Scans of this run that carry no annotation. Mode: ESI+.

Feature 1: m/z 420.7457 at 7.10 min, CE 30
56.073	0.654
59.060	0.916
88.112	0.715
341.179	1.000

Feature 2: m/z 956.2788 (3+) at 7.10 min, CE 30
202.108	0.186
216.123	0.332
284.187	0.087
285.182	0.189
325.721	0.078
476.315	0.089
485.283	0.129
567.372	0.083
567.861	0.076
817.203	0.082
817.538	0.090
856.213	0.096
956.285	1.000
1434.886	0.076

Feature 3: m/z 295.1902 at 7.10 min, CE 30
52.288	0.848
68.791	0.893
96.743	0.808
146.629	0.776
153.213	0.799
285.365	1.000

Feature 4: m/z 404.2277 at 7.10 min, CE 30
88.112	1.000
95.703	0.611
385.851	0.609

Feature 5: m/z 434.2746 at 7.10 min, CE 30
74.097	0.452
88.112	1.000
104.018	0.466
169.086	0.431
223.789	0.418

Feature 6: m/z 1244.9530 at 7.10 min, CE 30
184.074	1.000
270.487	0.584

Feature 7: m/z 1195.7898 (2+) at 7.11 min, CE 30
184.074	1.000
200.609	0.483
214.855	0.524
601.911	0.543

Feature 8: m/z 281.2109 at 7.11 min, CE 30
59.099	0.330
71.047	0.328
104.992	1.000
133.357	0.347
199.299	0.358

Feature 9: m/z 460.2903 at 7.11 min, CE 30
54.028	0.293
83.972	0.317
88.112	0.493
159.065	1.000
182.901	0.299
203.135	0.289
383.318	0.519

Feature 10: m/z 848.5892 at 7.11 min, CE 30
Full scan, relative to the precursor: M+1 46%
122.578	0.034
146.982	0.055
174.283	0.037
184.073	1.000
665.467	0.091

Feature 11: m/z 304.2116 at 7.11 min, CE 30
245.614	1.000
250.738	0.865
297.897	0.925

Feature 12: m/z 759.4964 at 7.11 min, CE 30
81.070	0.319
184.073	0.885
184.170	0.389
274.247	0.297
443.468	0.306
618.519	1.000

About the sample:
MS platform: Thermo Orbitrap ID-X Tribrid
Sample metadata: method: positive mode lipidomics, C18; run type: pooled QC; material: Worms; chromatography: Reversed phase; Thermo Accucore Vanquish C18+ UHPLC (100 x 2.1mm, 1.5um)
Data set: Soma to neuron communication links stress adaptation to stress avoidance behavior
